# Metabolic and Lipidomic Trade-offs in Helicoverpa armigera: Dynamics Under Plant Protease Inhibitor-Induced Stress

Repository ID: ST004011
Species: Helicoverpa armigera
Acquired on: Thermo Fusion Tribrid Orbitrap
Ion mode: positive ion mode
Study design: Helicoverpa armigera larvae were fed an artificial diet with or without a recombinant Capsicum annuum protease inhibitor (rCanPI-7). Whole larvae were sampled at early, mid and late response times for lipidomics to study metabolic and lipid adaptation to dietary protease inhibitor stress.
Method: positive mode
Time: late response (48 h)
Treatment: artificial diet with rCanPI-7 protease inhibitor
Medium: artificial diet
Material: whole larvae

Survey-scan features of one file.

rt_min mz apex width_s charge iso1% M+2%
0.55 462.1929 3.5e5 7 - - -
0.55 485.3554 2.7e5 7 1 28 -
0.55 379.1185 2.5e5 7 - - -
0.55 1105.5096 2.2e5 7 1 58 -
0.55 365.1029 1.6e5 7 - - -
0.55 553.7598 1.0e5 4 2 94 -
0.55 384.7694 9.8e4 6 - - -
0.58 610.3157 1.1e6 8 1 28 -
0.58 266.1579 1.1e6 10 1 13 6
0.58 383.1899 1.0e6 8 1 21 -
0.58 399.2210 9.4e5 7 1 19 -
0.58 511.2478 6.4e5 8 1 26 -
0.58 502.2152 4.9e5 6 1 26 -
0.58 707.3316 4.1e5 7 1 35 -
0.58 610.2793 3.7e5 7 1 27 -
0.58 553.2583 3.7e5 7 1 26 -
0.58 537.2633 3.6e5 8 - - -
0.58 569.2895 3.3e5 8 1 29 -
0.58 578.2097 3.1e5 11 1 31 -
0.58 456.2058 2.9e5 8 - - -
0.58 266.1215 2.9e5 6 - - -
0.58 582.2846 2.8e5 7 1 28 -
0.58 357.1743 2.7e5 9 - - -
0.58 607.3777 2.3e5 9 - - -
0.58 268.1021 2.3e5 9 - - -
0.58 454.2266 2.0e5 6 - - -
0.58 282.1176 2.0e5 6 - - -
0.58 665.3213 2.0e5 7 - - -
0.58 723.3269 1.9e5 7 1 32 -
0.58 519.1888 1.9e5 7 - - -
0.58 470.2579 1.7e5 7 - - -
0.58 325.1106 1.6e5 8 - - -
0.58 700.3259 1.6e5 7 - - -
0.58 666.3415 1.5e5 7 - - -
0.58 539.2792 1.5e5 7 - - -
0.58 428.2110 1.5e5 8 - - -
0.58 667.3362 1.4e5 8 - - -
0.58 760.4307 1.4e5 10 1 54 -
0.58 527.2425 1.4e5 8 - - -
0.58 584.2638 1.4e5 7 - - -
0.58 729.3370 1.3e5 7 - - -
0.58 486.2525 1.3e5 7 - - -
0.58 603.2735 1.2e5 7 - - -
0.58 681.3159 1.2e5 8 - - -
0.58 515.2426 1.2e5 8 - - -
0.58 851.4207 1.2e5 7 - - -
0.58 470.2215 1.2e5 7 - - -
0.58 808.4154 1.1e5 7 - - -
0.58 586.2794 1.1e5 7 - - -
0.58 264.1423 1.1e5 7 - - -
0.58 769.2672 1.1e5 7 - - -
0.58 650.3104 1.0e5 7 - - -
0.58 414.1955 1.0e5 7 - - -
0.58 624.2950 9.8e4 7 - - -
0.58 568.2681 9.7e4 8 - - -
0.58 485.2320 9.0e4 7 - - -
0.58 472.2729 9.0e4 7 - - -
0.58 312.1276 8.9e4 13 - - -
0.58 499.2478 8.4e4 11 - - -
0.58 302.1940 8.4e4 8 - - -
0.58 650.3465 8.3e4 9 - - -
0.58 348.1628 8.3e4 9 - - -
0.58 496.2732 7.5e4 7 - - -
0.58 522.2001 7.5e4 7 - - -
0.58 612.2957 7.2e4 12 - - -
0.58 270.1429 7.0e4 11 - - -
0.58 626.2741 6.5e4 8 - - -
0.58 495.2528 6.5e4 7 - - -
0.58 513.2635 6.3e4 7 - - -
0.58 398.1998 5.8e4 31 - - -
0.58 422.2004 5.8e4 7 - - -
0.58 652.4084 5.6e4 5 - - -
0.58 458.2215 5.4e4 7 - - -
0.58 736.3581 5.3e4 7 - - -
0.58 936.4354 4.1e4 5 - - -
0.61 553.2945 8.5e5 9 1 33 -
0.61 387.1523 7.0e5 15 1 21 -
0.61 494.1835 7.0e5 7 1 21 -
0.61 336.1530 6.6e5 9 1 17 -
0.61 307.0417 4.8e5 7 - - -
0.61 334.0511 4.4e5 7 - - -
0.61 343.1588 4.2e5 9 1 17 -
0.61 294.1526 4.1e5 9 - - -
0.61 279.1319 3.3e5 11 1 32 -
0.61 340.2571 3.0e5 13 - - -
0.61 567.2738 3.0e5 7 - - -
0.61 381.0768 2.9e5 7 - - -
0.61 286.1377 2.9e5 9 - - -
0.61 254.1594 2.7e5 11 - - -
0.61 302.1689 2.5e5 9 - - -
0.61 395.0923 2.2e5 7 - - -
0.61 273.0464 2.2e5 7 - - -
0.61 270.1164 2.2e5 7 - - -
0.61 541.2585 2.1e5 9 - - -
0.61 716.3572 2.0e5 9 1 60 -
0.61 433.2054 1.9e5 9 1 30 -
0.61 367.1474 1.7e5 9 - - -
0.61 557.1444 1.7e5 7 - - -
0.61 272.1586 1.7e5 9 - - -
0.61 286.1741 1.6e5 11 - - -
0.61 343.1952 1.6e5 9 - - -
0.61 362.2373 1.6e5 6 - - -
0.61 608.3815 1.6e5 8 - - -
0.61 549.2036 1.6e5 9 - - -
0.61 493.2263 1.5e5 9 - - -
0.61 286.1489 1.5e5 9 - - -
0.61 432.2774 1.5e5 11 - - -
0.61 476.3034 1.5e5 9 - - -
0.61 280.0901 1.5e5 10 - - -
0.61 379.1476 1.4e5 13 - - -
0.61 381.1145 1.4e5 7 - - -
0.61 388.2515 1.4e5 13 - - -
0.61 276.1422 1.3e5 9 - - -
0.61 426.2317 1.2e5 11 - - -
0.61 316.1844 1.2e5 11 - - -
0.61 278.0850 1.2e5 7 - - -
0.61 415.2522 1.2e5 11 - - -
0.61 592.2198 1.2e5 7 - - -
0.61 640.3261 1.2e5 7 - - -
0.61 395.1300 1.1e5 9 - - -
0.61 520.3292 1.1e5 11 - - -
0.61 328.1367 1.1e5 9 - - -
0.61 563.2184 1.1e5 7 - - -
0.61 267.1433 1.0e5 7 - - -
0.61 344.2254 1.0e5 13 - - -
0.61 349.1369 1.0e5 11 - - -
0.61 357.2108 1.0e5 9 - - -
0.61 620.2401 1.0e5 7 - - -
0.61 413.2003 9.7e4 9 - - -
0.61 330.2000 9.6e4 11 - - -
0.61 403.2159 9.5e4 7 - - -
0.61 543.1289 9.3e4 7 - - -
0.61 456.2422 9.2e4 9 - - -
0.61 528.2628 9.2e4 9 - - -
0.61 397.2055 9.0e4 9 - - -
0.61 327.1991 8.9e4 15 - - -
0.61 575.2191 8.8e4 9 - - -
0.61 407.1899 8.3e4 11 - - -
0.61 564.3556 8.2e4 10 - - -
0.61 351.1736 8.1e4 11 - - -
0.61 269.1589 8.0e4 9 - - -
0.61 604.2936 8.0e4 7 - - -
0.61 330.1636 7.9e4 7 - - -
0.61 501.2634 7.6e4 9 - - -
0.61 608.2507 7.6e4 7 - - -
0.61 261.1426 7.4e4 13 - - -
0.61 510.1786 7.2e4 9 - - -
0.61 474.2153 7.1e4 9 - - -
0.61 341.1796 6.8e4 9 - - -
0.61 314.1688 6.8e4 11 - - -
0.61 514.2803 6.7e4 15 - - -
0.61 424.2161 6.4e4 9 - - -
0.61 300.1532 6.3e4 9 - - -
0.61 591.2137 6.0e4 7 - - -
0.61 527.2783 5.9e4 20 - - -
0.61 523.2842 5.8e4 9 - - -
0.61 355.1950 5.8e4 7 - - -
0.61 326.1687 5.6e4 7 - - -
0.61 587.2999 5.6e4 10 - - -
0.61 662.3467 5.6e4 11 - - -
0.61 284.1320 5.5e4 7 - - -
0.61 506.2575 5.4e4 9 - - -
0.61 428.2014 4.9e4 7 - - -
0.61 371.2258 4.8e4 13 - - -
0.61 428.2469 4.2e4 7 - - -
0.64 478.1668 8.5e5 9 1 21 -
0.64 537.2996 8.2e5 13 1 28 -
0.64 265.1099 7.7e5 13 1 13 -
0.64 282.0466 5.6e5 9 1 28 -
0.64 515.1129 4.5e5 7 - - -
0.64 480.2779 3.7e5 15 1 24 -
0.64 377.1430 3.6e5 13 1 22 -
0.64 575.2554 3.1e5 11 1 33 31
0.64 409.1807 2.9e5 9 - - -
0.64 648.2713 2.9e5 9 - - -
0.64 453.2067 2.7e5 9 - - -
0.64 371.2376 2.7e5 9 - - -
0.64 591.2502 2.6e5 9 - - -
0.64 261.1290 2.5e5 11 - - -
0.64 497.2326 2.3e5 9 - - -
0.64 437.1768 2.1e5 7 - - -
0.64 382.1882 2.0e5 7 - - -
0.64 257.1456 1.9e5 9 - - -
0.64 415.0986 1.9e5 7 - - -
0.64 345.0558 1.8e5 9 - - -
0.64 239.1472 1.7e5 11 - - -
0.64 374.1087 1.5e5 7 - - -
0.64 616.1653 1.5e5 7 - - -
0.64 300.1995 1.3e5 11 - - -
0.64 324.1299 1.3e5 7 - - -
0.64 315.0454 1.2e5 9 - - -
0.64 440.2473 1.2e5 11 - - -
0.64 585.2844 1.1e5 9 - - -
0.64 336.0682 9.6e4 7 - - -
0.64 358.1948 8.7e4 15 - - -
0.64 453.3406 8.2e4 13 - - -
0.64 324.0934 7.7e4 9 - - -
0.64 344.1792 7.6e4 9 - - -
0.64 270.1905 7.0e4 11 - - -
0.64 383.2263 6.9e4 11 - - -
